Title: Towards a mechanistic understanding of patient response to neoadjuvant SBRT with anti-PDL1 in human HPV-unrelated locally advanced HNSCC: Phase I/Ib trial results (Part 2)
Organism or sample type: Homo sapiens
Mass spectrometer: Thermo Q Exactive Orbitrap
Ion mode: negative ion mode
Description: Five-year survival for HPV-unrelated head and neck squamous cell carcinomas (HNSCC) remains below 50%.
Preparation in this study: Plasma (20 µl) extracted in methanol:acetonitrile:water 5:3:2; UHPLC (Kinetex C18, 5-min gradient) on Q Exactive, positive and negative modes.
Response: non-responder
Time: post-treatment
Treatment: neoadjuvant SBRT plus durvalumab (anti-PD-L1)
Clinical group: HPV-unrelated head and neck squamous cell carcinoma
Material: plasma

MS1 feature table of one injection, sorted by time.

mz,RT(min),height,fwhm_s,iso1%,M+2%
297.134,1.81,7.6e4,2,-,-
357.156,1.81,3.6e4,2,-,-
371.190,1.81,2.7e4,2,-,-
168.102,1.81,2.7e4,4,-,-
496.093,1.81,2.0e4,2,-,-
621.328,1.82,1.6e5,2,36,-
310.160,1.82,8.4e4,2,35,-
211.097,1.82,4.6e4,7,-,-
482.077,1.82,3.8e4,2,-,-
287.150,1.82,2.4e4,8,-,-
378.102,1.82,1.6e4,2,-,-
399.919,1.82,1.5e4,3,-,-
104.017,1.82,1.5e4,4,-,-
363.942,1.82,1.1e4,2,-,-
220.941,1.83,1.3e5,2,-,-
199.133,1.83,1.0e5,3,-,-
222.938,1.83,8.4e4,2,-,-
443.141,1.83,5.3e4,5,28,-
578.346,1.83,4.5e4,7,38,-
276.054,1.83,3.3e4,5,-,-
237.113,1.83,3.3e4,2,-,-
165.091,1.83,2.6e4,3,-,-
162.019,1.83,2.6e4,4,-,-
295.155,1.83,2.5e4,2,-,-
302.073,1.83,2.0e4,5,-,-
307.065,1.83,1.5e4,3,-,-
305.033,1.83,1.0e4,6,-,-
143.107,1.83,1.7e5,2,7,-
448.307,1.83,1.7e5,2,25,-
507.223,1.83,1.4e5,2,-,-
183.138,1.83,1.3e5,2,-,-
564.331,1.83,1.0e5,7,28,-
135.044,1.83,5.9e4,4,-,-
115.919,1.83,4.8e4,7,-,-
590.346,1.83,4.8e4,7,-,-
343.212,1.83,3.1e4,5,-,-
144.922,1.83,2.6e4,8,-,-
265.093,1.83,2.5e4,7,-,-
339.003,1.83,1.8e4,3,-,-
158.911,1.83,1.5e4,10,-,-
137.891,1.83,1.5e4,11,-,-
205.106,1.83,1.4e4,5,-,-
209.118,1.83,1.4e4,7,-,-
133.059,1.83,1.2e4,2,-,-
716.265,1.83,1.1e4,3,-,-
126.055,1.83,9.0e3,6,-,-
526.315,1.83,8.5e3,5,-,-
136.890,1.84,1.0e5,10,-,-
253.108,1.84,9.1e4,2,-,-
195.102,1.84,8.2e4,2,-,-
287.186,1.84,1.8e4,4,-,-
135.970,1.84,1.5e4,6,-,-
160.910,1.84,1.4e4,10,-,-
136.015,1.84,1.4e4,2,-,-
116.078,1.84,1.4e4,4,-,-
251.113,1.84,1.1e4,7,-,-
159.938,1.84,1.0e4,5,-,-
240.095,1.85,1.5e5,2,-,-
636.349,1.85,1.6e4,7,-,-
297.171,1.85,1.6e4,7,-,-
290.197,1.86,1.4e5,2,-,-
304.213,1.86,9.9e4,2,-,-
149.060,1.86,8.6e4,5,-,-
127.075,1.86,5.7e4,2,-,-
530.302,1.86,5.3e4,4,27,29
368.976,1.86,5.3e4,2,-,-
160.934,1.86,4.5e4,7,-,-
272.187,1.86,4.4e4,2,-,-
249.113,1.86,4.4e4,2,-,-
286.202,1.86,4.0e4,2,-,-
251.129,1.86,3.9e4,2,-,-
281.139,1.86,2.7e4,1,-,-
608.318,1.86,2.4e4,3,-,-
209.081,1.86,1.9e4,3,-,-
134.024,1.86,1.7e4,3,-,-
335.021,1.86,1.3e4,4,-,-
341.197,1.86,1.1e4,5,-,-
112.998,1.86,8.1e3,2,-,-
380.257,1.86,7.6e3,4,-,-
125.054,1.86,7.4e3,14,-,-
412.966,1.87,9.0e4,3,-,-
273.075,1.87,8.3e3,4,-,-
165.040,1.87,1.4e5,2,-,-
222.120,1.87,5.1e4,8,-,-
225.062,1.87,4.5e4,1,-,-
211.133,1.87,3.1e4,4,-,-
137.939,1.87,1.8e4,9,-,-
209.102,1.87,1.5e4,11,-,-
508.339,1.87,1.0e4,8,-,-
182.988,1.88,1.5e5,2,-,-
237.098,1.88,1.0e5,9,-,-
283.104,1.88,8.3e4,9,-,-
197.807,1.88,5.1e4,3,-,-
135.944,1.88,4.7e4,9,-,-
135.894,1.88,4.4e4,7,-,-
208.109,1.88,4.1e4,8,-,-
169.122,1.88,3.8e4,2,-,-
558.333,1.88,3.6e4,9,-,-
195.810,1.88,3.6e4,5,-,-
199.804,1.88,2.9e4,3,-,-
